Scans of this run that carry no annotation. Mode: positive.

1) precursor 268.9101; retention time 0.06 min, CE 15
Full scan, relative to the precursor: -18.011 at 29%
mz,intensity
52.0504,40
60.9404,55
64.9585,33
80.0636,26
123.0154,27
128.9826,27
139.8793,30
141.0725,31
145.0836,28
150.8930,69
192.8689,100
193.8650,40
203.1676,37
208.8981,28
210.8782,58
212.9770,46
250.2729,45
259.2098,43

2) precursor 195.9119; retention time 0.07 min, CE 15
mz,intensity
96.9381,34
107.0440,77
111.9197,100
118.9194,39
119.9734,59
120.9396,77
120.9535,64
123.0169,50
124.8989,41
132.9006,39
138.9641,34
156.9744,72
156.9792,85

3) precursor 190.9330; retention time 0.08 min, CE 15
mz,intensity
116.9297,19
122.9683,25
132.9041,100
134.9134,10
150.9156,53
173.0824,50

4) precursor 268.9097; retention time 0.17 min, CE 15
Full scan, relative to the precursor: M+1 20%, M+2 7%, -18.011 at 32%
mz,intensity
52.0615,48
81.9183,85
114.9582,40
122.8844,32
150.9105,51
167.0829,31
196.0314,68
206.8233,28
210.1306,42
210.8683,38
210.8791,100
225.1973,37
228.8978,47
228.9077,41
246.9034,32
247.9899,30
249.8774,34
256.2632,31

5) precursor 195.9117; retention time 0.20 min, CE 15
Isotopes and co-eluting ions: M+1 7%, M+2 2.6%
mz,intensity
120.9505,63
140.9592,42
156.8867,60
156.9633,76
156.9716,61
165.9865,100

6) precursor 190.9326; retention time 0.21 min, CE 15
mz,intensity
72.9371,33
114.9060,36
123.9603,42
129.9003,26
132.9039,60
150.9144,100
152.9046,20
168.9227,25
176.9010,23

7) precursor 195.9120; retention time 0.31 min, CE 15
mz,intensity
75.0391,58
75.1071,55
97.9693,42
101.9217,40
104.0197,28
106.9735,34
114.0626,28
117.9361,34
120.9545,40
122.0365,62
128.9012,38
136.9321,32
138.9614,32
155.0015,45
157.9437,30
162.9257,79
187.9958,100
188.1293,100

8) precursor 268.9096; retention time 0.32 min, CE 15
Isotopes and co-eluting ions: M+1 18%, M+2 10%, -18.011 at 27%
mz,intensity
132.9040,21
146.8656,16
153.8654,28
166.9331,23
167.0800,22
173.8706,48
191.8820,20
192.8673,37
193.8738,19
198.1851,58
200.9361,30
210.8803,100
210.8979,44
227.8616,18
228.2377,33
228.8933,21
228.8974,37
237.2329,29

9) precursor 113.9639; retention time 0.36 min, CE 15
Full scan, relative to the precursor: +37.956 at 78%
mz,intensity
72.9372,100

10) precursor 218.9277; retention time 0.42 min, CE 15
mz,intensity
60.9847,27
111.8900,27
118.9184,37
132.9014,28
133.0980,52
133.9116,100
134.1359,21
142.0744,21
143.0726,38
144.8677,25
151.9251,25
156.8871,27
165.0701,45
168.9212,31
181.9179,70
205.0880,37
210.9835,27

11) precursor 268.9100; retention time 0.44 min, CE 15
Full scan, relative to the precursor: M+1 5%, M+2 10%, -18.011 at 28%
mz,intensity
59.0652,27
72.9374,25
93.0704,21
132.9071,26
153.8666,39
155.8603,46
167.9188,22
168.9059,24
181.8629,25
194.9690,23
198.8535,29
198.9277,22
206.8686,22
210.8797,100
228.8954,22
231.2058,29
234.8892,53
242.8156,22

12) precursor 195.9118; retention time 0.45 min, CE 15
mz,intensity
114.9607,21
120.9553,28
126.8949,23
128.9020,25
132.9027,20
133.9160,27
138.1300,35
138.9493,30
138.9642,85
139.9540,100
150.0015,21
150.9624,30
156.8921,32
178.0020,93

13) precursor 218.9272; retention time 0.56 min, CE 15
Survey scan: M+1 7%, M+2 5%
mz,intensity
115.0560,73
128.0618,38
132.9032,100
133.9111,62
141.0085,98
150.9166,38
169.9311,77
177.0483,75
192.8738,45
204.0819,40
204.9523,40

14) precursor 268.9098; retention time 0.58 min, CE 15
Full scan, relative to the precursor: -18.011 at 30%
mz,intensity
70.9047,56
84.1183,44
110.9946,32
132.9034,57
136.0424,42
148.9244,43
149.9070,51
167.9178,47
202.7587,32
202.8440,47
209.8705,100
210.8808,43
212.8703,55
213.8751,34
228.9004,35
254.9695,31
265.7922,46
265.7993,36

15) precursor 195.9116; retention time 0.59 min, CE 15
mz,intensity
84.9963,100
110.0703,37
120.9404,42
120.9541,23
124.8966,90
132.0672,48
135.9027,63
138.8987,35
138.9552,33
149.9044,28
151.8631,38
155.8617,32
156.9632,53
158.1341,40
171.9556,23
172.9175,62
182.0612,27
191.9680,25

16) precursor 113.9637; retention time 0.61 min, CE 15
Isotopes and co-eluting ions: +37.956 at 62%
mz,intensity
67.9631,100

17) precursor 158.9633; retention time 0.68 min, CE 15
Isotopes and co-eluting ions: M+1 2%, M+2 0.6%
mz,intensity
72.5190,100
102.7348,93

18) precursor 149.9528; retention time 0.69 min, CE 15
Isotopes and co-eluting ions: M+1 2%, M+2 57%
mz,intensity
69.1283,100

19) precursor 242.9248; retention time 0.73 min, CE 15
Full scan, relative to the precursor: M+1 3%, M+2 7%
mz,intensity
62.9832,30
82.0877,39
84.0824,46
86.9536,33
101.0220,52
153.9368,76
164.0689,46
175.9899,74
177.0265,41
179.9507,35
190.2146,67
203.0502,76
203.0575,56
209.7536,33
214.1244,100
219.8374,59
219.9589,30

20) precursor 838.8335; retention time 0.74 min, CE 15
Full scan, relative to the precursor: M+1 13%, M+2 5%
mz,intensity
191.0409,98
198.9735,69
203.0533,68
214.0104,66
305.0735,57
375.2898,85
410.8473,65
412.9648,68
448.4780,62
450.0348,57
452.5424,100
457.9976,59
559.3175,88
612.9600,68
628.3014,68
685.5387,69
815.9351,65
829.9326,81

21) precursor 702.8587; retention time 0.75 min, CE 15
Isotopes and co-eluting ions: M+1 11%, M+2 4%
mz,intensity
169.9849,100
173.0313,41
191.0366,32
191.0414,34
203.0184,27
228.0231,27
233.9813,24
234.9917,25
280.8951,27
285.8952,35
332.0218,25
344.0977,24
369.8634,30
375.1785,30
469.3573,32
489.0088,29
542.0230,38
681.2557,30

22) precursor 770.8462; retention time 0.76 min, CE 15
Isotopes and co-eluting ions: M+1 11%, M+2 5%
mz,intensity
112.8954,84
191.0392,65
203.0504,100
219.0216,45
251.9874,49
285.0449,45
298.0040,67
316.7969,49
323.3324,65
344.0949,84
415.7066,43
417.8948,61
517.9438,43
589.0854,47
592.8100,47
593.8430,57
659.1745,63
691.0767,80

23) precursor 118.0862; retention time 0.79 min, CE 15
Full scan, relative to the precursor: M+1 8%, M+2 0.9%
mz,intensity
59.0730,58
118.0866,100

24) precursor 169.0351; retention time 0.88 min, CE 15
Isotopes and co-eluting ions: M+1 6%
mz,intensity
71.9307,43
109.0025,100
109.9021,35
112.9578,35
116.0572,65
131.9265,31
141.0406,76
141.0567,54
151.0507,27
169.0336,87

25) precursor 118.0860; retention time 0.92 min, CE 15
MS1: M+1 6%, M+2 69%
mz,intensity
103.0561,20
104.1251,36
118.0857,100

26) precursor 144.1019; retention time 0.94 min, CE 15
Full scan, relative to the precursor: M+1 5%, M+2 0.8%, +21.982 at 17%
mz,intensity
91.2033,51
144.1034,100

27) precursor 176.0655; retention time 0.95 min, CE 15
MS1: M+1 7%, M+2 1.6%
mz,intensity
96.8965,68
98.9622,56
136.0188,41
136.0236,100
167.0370,77

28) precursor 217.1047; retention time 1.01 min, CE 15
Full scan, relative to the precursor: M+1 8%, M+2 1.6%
mz,intensity
81.9900,17
90.0534,16
113.9382,11
122.8474,11
136.8790,15
137.0197,16
143.0725,31
144.1053,10
152.0088,14
159.0789,17
161.0615,13
170.0538,12
171.0625,26
172.0894,18
172.9561,11
184.0744,20
189.0711,27
217.1046,100

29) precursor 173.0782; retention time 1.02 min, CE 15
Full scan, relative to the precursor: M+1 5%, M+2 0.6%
mz,intensity
82.0670,26
84.0012,100
84.0819,81
90.9010,36
103.0528,64
110.9735,33
115.0537,55
127.1227,41
129.0665,67
130.0307,34
133.0653,31
147.0646,52
156.0114,47
158.0963,43
171.0813,33

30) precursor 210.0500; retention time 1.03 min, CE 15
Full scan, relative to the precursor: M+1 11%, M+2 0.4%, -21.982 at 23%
mz,intensity
86.0240,45
107.0837,66
109.0750,48
119.0853,68
126.9443,61
128.9878,48
132.9025,39
134.8943,41
135.0795,43
137.9637,55
150.9139,100
167.0314,70
168.9577,64
172.1335,59
174.9254,50
180.0672,43
195.0931,77
195.0992,39

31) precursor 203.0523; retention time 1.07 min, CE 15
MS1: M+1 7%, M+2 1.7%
mz,intensity
84.8756,8
85.0272,17
100.9913,10
114.9599,13
115.0564,28
117.0715,15
118.0670,100
130.0678,20
141.9234,10
142.0645,16
144.0779,15
144.0815,47
144.1007,9
146.0599,14
146.0639,10
147.0685,8
164.9859,9
167.8394,16

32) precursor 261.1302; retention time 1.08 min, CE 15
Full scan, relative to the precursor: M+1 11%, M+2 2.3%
mz,intensity
80.9445,28
84.0433,48
86.9558,26
91.9571,32
98.9761,100
109.9788,31
110.9762,34
113.9749,23
123.0770,38
126.9972,24
134.9181,57
144.9831,23
154.9327,26
157.9748,23
158.9221,23
172.9788,28
187.9134,27
228.0306,44

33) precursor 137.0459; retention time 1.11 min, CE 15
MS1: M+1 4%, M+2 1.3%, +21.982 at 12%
mz,intensity
56.9907,42
57.0377,72
62.9002,30
62.9976,100
69.0821,63
70.9777,34
78.0158,81
92.0236,93
94.0367,33
96.9626,42
98.9611,91
113.9217,28
119.0331,70
119.0375,27
127.0686,28
127.8397,32
128.8624,60
137.0457,68

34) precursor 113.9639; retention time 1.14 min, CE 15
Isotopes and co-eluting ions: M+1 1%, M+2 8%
mz,intensity
90.0433,100

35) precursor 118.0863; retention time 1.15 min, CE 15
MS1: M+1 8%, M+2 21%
mz,intensity
60.3431,100
118.0852,50

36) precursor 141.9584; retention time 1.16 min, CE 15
mz,intensity
91.0520,40
98.9651,40
113.0367,32
115.0561,100
118.0644,62
127.0514,55
130.9810,36

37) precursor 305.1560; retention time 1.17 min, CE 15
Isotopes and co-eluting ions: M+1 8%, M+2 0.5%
mz,intensity
76.9324,23
98.9748,47
128.9836,37
133.9057,27
172.8640,23
185.8877,21
188.8613,28
189.8686,22
201.8459,44
203.8897,20
207.8753,33
209.8715,100
225.8460,22
229.8923,23
249.0617,23
271.9749,23
302.7617,28
305.1515,58

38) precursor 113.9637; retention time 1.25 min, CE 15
mz,intensity
98.6951,100

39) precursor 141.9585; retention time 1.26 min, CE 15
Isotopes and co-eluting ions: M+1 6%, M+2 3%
mz,intensity
100.9562,100
115.0551,50
118.0668,84
140.0464,70

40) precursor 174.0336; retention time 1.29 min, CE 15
mz,intensity
72.9369,100
82.0826,42
90.9031,36
92.9019,52
116.9532,58
131.9294,32
145.0901,48

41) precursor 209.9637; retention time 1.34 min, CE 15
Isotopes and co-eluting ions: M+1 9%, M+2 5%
mz,intensity
132.9033,100
132.9556,12
148.9907,11
149.9028,14
150.9152,42
151.9118,27
154.0695,12
164.9895,22
166.0762,14
168.9327,16
175.9227,14
194.9144,13

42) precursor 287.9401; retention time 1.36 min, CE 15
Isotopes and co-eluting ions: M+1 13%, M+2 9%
mz,intensity
72.9371,42
112.9652,22
113.9754,35
130.9793,60
132.9040,100
133.9131,49
140.0162,27
149.9061,47
150.9149,74
151.9219,59
167.8748,24
172.2210,19
172.8587,34
193.8719,22
209.8665,20
209.8746,31
268.2529,21
272.2373,23

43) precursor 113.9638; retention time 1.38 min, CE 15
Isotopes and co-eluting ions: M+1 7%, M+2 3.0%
mz,intensity
53.8987,40
54.9685,33
56.9372,41
70.0356,100
97.8642,80
103.9000,55

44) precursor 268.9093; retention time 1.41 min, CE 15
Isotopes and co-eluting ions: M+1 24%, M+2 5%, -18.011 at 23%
mz,intensity
97.9656,23
130.9785,11
132.9055,100
133.9137,21
134.9197,13
149.9084,79
150.9149,91
151.9151,27
151.9225,50
167.9201,13
168.0395,11
168.9251,25
176.9336,18
192.8677,17
193.8700,49
194.9458,15
210.8766,25
210.8826,21

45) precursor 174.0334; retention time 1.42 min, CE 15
mz,intensity
72.9354,86
116.3772,68
127.0268,100
139.9477,82

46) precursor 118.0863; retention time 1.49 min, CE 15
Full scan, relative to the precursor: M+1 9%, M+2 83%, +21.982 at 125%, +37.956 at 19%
mz,intensity
92.0578,100
118.0863,25

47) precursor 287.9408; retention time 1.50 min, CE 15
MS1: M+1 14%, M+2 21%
mz,intensity
69.9512,32
72.9396,30
132.9062,29
133.9142,35
150.9116,28
150.9185,100
150.9677,30
161.9092,36
166.9305,37
167.8692,48
174.9009,80
180.8576,35
185.9293,56
198.9317,37
208.9573,42
209.8785,36
210.9532,36
211.8837,39

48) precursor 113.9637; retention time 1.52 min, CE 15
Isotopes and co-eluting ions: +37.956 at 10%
mz,intensity
50.0166,100
77.0928,43
90.0462,54
97.9614,38

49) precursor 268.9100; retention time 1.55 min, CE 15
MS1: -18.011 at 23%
mz,intensity
55.9341,24
82.0410,28
132.9043,100
133.9065,27
136.0618,26
149.9053,46
150.9133,44
151.8987,46
155.8602,24
156.0045,31
167.9147,37
168.8900,33
168.9256,28
186.9335,50
192.9355,25
210.8773,37
210.8832,68
212.8710,30

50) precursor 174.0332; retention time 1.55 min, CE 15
mz,intensity
93.9743,22
136.6066,28
138.9528,100

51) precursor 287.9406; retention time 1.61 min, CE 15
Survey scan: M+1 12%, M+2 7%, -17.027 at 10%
mz,intensity
71.9588,14
113.9801,15
116.0526,14
116.9272,13
127.8756,15
130.9626,14
132.9040,100
148.9184,23
150.9154,30
156.0236,19
173.8746,28
192.8682,19
208.9585,17
209.8722,30
210.8740,63
210.8839,20
235.8351,32
267.9364,14

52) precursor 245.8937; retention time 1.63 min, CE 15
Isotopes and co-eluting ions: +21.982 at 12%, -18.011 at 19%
mz,intensity
53.9372,46
86.0591,56
130.9069,100
141.0451,78
149.9115,55
150.0117,46
158.1609,78
166.9149,54
168.9229,68
168.9325,56
174.8958,66
184.9381,46
184.9714,46
188.0708,73
189.9104,56
198.9325,76
216.9407,51
222.8519,78

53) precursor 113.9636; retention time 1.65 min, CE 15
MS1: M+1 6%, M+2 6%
mz,intensity
83.0577,100
97.9983,39
107.0560,80
109.0780,25

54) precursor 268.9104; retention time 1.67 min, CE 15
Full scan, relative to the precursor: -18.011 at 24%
mz,intensity
132.9039,100
136.0631,24
150.9137,33
151.9144,13
153.0966,10
156.8924,12
164.9203,13
167.9195,14
168.9237,32
191.9422,17
192.8664,14
193.9379,17
201.8312,19
209.7677,12
210.8800,66
210.8861,14
244.2607,15
251.0413,10

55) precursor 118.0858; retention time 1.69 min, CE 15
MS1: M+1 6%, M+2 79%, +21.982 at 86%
mz,intensity
89.9318,100
103.0524,68
118.0870,73

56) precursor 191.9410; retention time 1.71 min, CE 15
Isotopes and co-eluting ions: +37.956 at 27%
mz,intensity
62.9910,59
76.0110,41
104.0586,47
116.9616,69
128.0709,39
128.9852,37
132.1774,69
132.9016,37
132.9078,37
133.9029,41
134.9025,84
135.0112,96
150.9131,100
159.9148,37
160.1143,41
161.8147,37
173.0308,65
185.0455,69

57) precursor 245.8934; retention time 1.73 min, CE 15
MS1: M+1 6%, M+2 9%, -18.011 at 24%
mz,intensity
80.9253,70
98.0935,27
111.0142,25
111.9940,23
132.9017,22
143.8598,27
146.9242,44
147.9003,27
149.9051,54
167.8698,24
168.9255,37
170.8917,21
173.8223,27
189.9497,61
190.9364,23
198.8965,100
198.9214,66
228.8443,58

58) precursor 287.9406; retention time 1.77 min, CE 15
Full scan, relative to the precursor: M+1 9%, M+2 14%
mz,intensity
149.9056,24
149.9303,39
150.9095,25
150.9130,62
157.1782,36
159.9262,30
167.8761,23
172.8606,22
177.8536,29
193.8672,33
208.9533,23
209.8706,25
209.8782,29
210.8777,100
210.9138,26
227.8820,53
228.8867,44
233.8971,32

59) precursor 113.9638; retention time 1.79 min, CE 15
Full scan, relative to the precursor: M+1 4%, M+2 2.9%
mz,intensity
54.8961,38
73.0381,90
73.9523,33
74.0841,38
95.9101,52
98.9612,48
98.9669,27
102.8655,100
103.1141,28
108.0125,55

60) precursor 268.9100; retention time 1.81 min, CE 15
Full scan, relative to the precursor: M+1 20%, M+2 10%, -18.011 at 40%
mz,intensity
119.0320,37
130.9761,39
132.9020,100
148.9190,39
149.9046,76
150.9118,39
150.9162,48
168.9222,61
170.8701,47
185.8250,35
187.8504,35
192.8684,68
205.9674,35
210.8812,81
217.8832,38
227.9058,42
228.1455,35
254.1142,83

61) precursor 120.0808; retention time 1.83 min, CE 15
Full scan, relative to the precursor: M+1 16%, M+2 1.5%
mz,intensity
92.0491,100

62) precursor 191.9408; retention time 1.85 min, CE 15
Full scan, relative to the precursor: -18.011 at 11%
mz,intensity
62.9780,31
77.0392,29
87.0047,34
91.0561,51
104.9565,38
107.0480,51
124.9028,48
132.9037,100
135.0440,94
136.0466,44
150.0346,51
150.0792,43
150.9141,67
151.0371,30
154.1893,28
173.9317,34
178.8103,28
189.0957,43

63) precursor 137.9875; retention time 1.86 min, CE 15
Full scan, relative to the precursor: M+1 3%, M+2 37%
mz,intensity
95.0598,19
96.9609,34
98.9612,100
98.9717,20
114.9698,24

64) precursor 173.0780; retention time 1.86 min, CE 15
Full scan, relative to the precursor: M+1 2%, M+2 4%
mz,intensity
90.0337,31
98.0589,31
100.9305,68
131.0844,39
156.9617,100

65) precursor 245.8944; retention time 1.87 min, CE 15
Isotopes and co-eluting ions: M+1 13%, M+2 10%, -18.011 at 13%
mz,intensity
120.9698,100
131.9197,35
132.9026,63
135.8939,69
149.9035,51
150.9785,29
157.8660,31
157.8779,37
167.9151,62
167.9212,29
168.9345,61
174.1231,31
188.9544,37
192.9523,41
198.9306,37
230.9468,47
232.8505,37

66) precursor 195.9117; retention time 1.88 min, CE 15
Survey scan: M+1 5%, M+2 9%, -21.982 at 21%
mz,intensity
130.9810,51
133.9112,71
135.0911,40
136.0772,85
136.9295,54
138.9604,54
139.9789,100
152.0599,68
158.9687,48
165.0718,43
182.0989,97

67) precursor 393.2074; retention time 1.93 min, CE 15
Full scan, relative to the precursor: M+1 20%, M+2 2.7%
mz,intensity
393.2077,100

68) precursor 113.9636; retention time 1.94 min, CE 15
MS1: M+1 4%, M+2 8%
mz,intensity
98.9612,100

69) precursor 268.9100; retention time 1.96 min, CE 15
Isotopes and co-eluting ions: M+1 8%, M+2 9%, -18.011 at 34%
mz,intensity
133.9034,30
139.9764,27
147.9123,49
149.9067,36
150.9154,45
151.9184,51
156.8917,24
167.9201,29
168.9259,54
169.9044,40
182.9699,32
192.8739,31
194.8733,49
194.9104,61
210.8824,100
212.8790,39
223.7727,26
229.8901,45

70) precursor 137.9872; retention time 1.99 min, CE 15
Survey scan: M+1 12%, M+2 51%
mz,intensity
96.0796,34
96.9608,33
96.9640,100
115.0537,38

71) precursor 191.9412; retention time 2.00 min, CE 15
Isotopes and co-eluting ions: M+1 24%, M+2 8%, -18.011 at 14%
mz,intensity
97.9312,17
105.0693,11
107.0469,19
121.0169,21
132.9027,12
133.0606,32
134.0479,15
135.0443,100
136.0237,22
150.9140,23
167.0394,11

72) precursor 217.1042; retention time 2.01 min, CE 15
mz,intensity
107.0522,46
120.9520,13
132.9023,33
134.9401,22
136.9326,19
145.0642,18
148.0601,27
160.0732,31
160.8811,24
161.9774,23
184.0979,19
217.1040,100

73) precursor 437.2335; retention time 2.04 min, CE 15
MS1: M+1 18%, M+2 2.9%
mz,intensity
437.2338,100

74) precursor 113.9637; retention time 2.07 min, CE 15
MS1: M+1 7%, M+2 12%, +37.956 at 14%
mz,intensity
67.8595,48
80.8519,65
89.0386,100
90.0453,88

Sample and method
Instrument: Waters SYNAPT G2-S
